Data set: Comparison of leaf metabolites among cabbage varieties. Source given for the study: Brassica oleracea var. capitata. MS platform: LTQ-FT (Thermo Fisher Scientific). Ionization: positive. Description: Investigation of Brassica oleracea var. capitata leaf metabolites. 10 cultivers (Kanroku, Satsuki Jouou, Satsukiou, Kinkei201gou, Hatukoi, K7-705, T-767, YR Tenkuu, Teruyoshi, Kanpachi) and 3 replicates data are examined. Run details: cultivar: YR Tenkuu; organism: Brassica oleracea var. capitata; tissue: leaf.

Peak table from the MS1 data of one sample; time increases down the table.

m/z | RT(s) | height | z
811.903 | 1974 | 1.1e4 | -
611.264 | 1974 | 6.9e3 | -
308.000 | 1976 | 1.7e4 | -
199.029 | 1976 | 8.9e3 | -
382.029 | 1982 | 2.5e4 | -
541.281 | 1984 | 3.5e4 | -
198.185 | 1984 | 1.1e4 | -
425.266 | 1984 | 1.0e4 | -
235.173 | 1988 | 9.4e3 | -
610.260 | 1990 | 2.8e4 | -
315.093 | 1990 | 1.7e4 | -
610.210 | 1990 | 1.2e4 | -
834.909 | 1990 | 1.1e4 | -
469.362 | 1990 | 8.0e3 | -
1495.784 | 1994 | 1.5e4 | -
608.267 | 1994 | 1.2e4 | -
1101.766 | 1994 | 7.6e3 | -
609.119 | 1994 | 5.6e3 | -
315.092 | 1995 | 1.4e4 | -
142.097 | 1995 | 7.9e3 | -
381.035 | 1997 | 3.3e4 | -
382.029 | 1997 | 2.3e4 | -
308.000 | 1999 | 1.3e4 | -
727.329 | 1999 | 7.5e3 | -
377.032 | 2001 | 1.5e4 | -
609.235 | 2003 | 8.5e3 | -
640.286 | 2005 | 8.2e3 | -
811.878 | 2005 | 8.1e3 | -
381.031 | 2005 | 7.1e3 | -
316.284 | 2007 | 2.9e4 | -
1119.646 | 2009 | 1.7e4 | -
540.603 | 2011 | 9.7e3 | -
726.345 | 2011 | 6.6e3 | -
249.206 | 2013 | 2.1e4 | -
308.000 | 2013 | 1.9e4 | -
315.093 | 2015 | 1.7e4 | -
143.117 | 2015 | 7.8e3 | -
818.913 | 2017 | 1.6e4 | -
728.366 | 2017 | 1.1e4 | -
834.909 | 2017 | 6.0e3 | -
551.351 | 2019 | 3.0e4 | 1
382.029 | 2019 | 2.7e4 | -
541.613 | 2019 | 9.8e3 | -
249.206 | 2021 | 1.8e4 | -
641.270 | 2023 | 1.8e4 | -
378.018 | 2023 | 5.9e3 | -
1119.764 | 2027 | 1.0e4 | -
391.284 | 2027 | 9.6e3 | -
376.021 | 2027 | 7.7e3 | -
540.621 | 2027 | 7.3e3 | -
315.093 | 2031 | 2.1e4 | -
241.074 | 2031 | 1.5e4 | -
309.997 | 2033 | 2.0e4 | -
199.029 | 2033 | 7.8e3 | -
611.263 | 2033 | 6.3e3 | -
381.026 | 2033 | 5.6e3 | -
464.421 | 2035 | 2.9e4 | -
224.185 | 2035 | 1.6e4 | -
230.244 | 2035 | 1.0e4 | -
223.538 | 2035 | 1.0e4 | -
811.440 | 2035 | 7.5e3 | -
811.919 | 2036 | 3.6e4 | -
223.541 | 2036 | 9.8e3 | -
1101.735 | 2036 | 9.1e3 | -
381.035 | 2038 | 3.7e4 | -
541.281 | 2038 | 3.4e4 | -
610.305 | 2038 | 1.3e4 | -
1101.765 | 2038 | 8.7e3 | -
235.185 | 2038 | 7.6e3 | -
309.997 | 2040 | 1.7e4 | -
626.279 | 2040 | 7.7e3 | -
1118.645 | 2042 | 1.9e4 | -
249.206 | 2042 | 1.6e4 | -
726.345 | 2042 | 9.2e3 | -
540.939 | 2044 | 1.5e4 | -
359.754 | 2048 | 9.8e3 | -
726.376 | 2048 | 9.2e3 | -
324.206 | 2048 | 9.1e3 | -
1118.795 | 2050 | 6.6e3 | -
224.185 | 2052 | 1.4e4 | -
1102.621 | 2052 | 1.0e4 | -
382.039 | 2052 | 5.3e3 | -
610.274 | 2054 | 2.3e4 | -
236.177 | 2054 | 6.6e3 | -
493.117 | 2058 | 1.5e4 | -
199.029 | 2058 | 7.8e3 | -
552.354 | 2060 | 8.9e3 | -
382.029 | 2062 | 3.0e4 | -
1101.736 | 2062 | 1.0e4 | -
381.035 | 2064 | 3.4e4 | -
540.957 | 2064 | 9.4e3 | -
1118.764 | 2064 | 9.3e3 | -
545.943 | 2064 | 8.7e3 | -
235.185 | 2064 | 6.8e3 | -
308.000 | 2066 | 2.0e4 | -
1104.704 | 2066 | 1.3e4 | -
843.454 | 2066 | 1.0e4 | -
609.234 | 2066 | 1.0e4 | -
727.331 | 2066 | 6.3e3 | -
1119.647 | 2068 | 1.6e4 | -
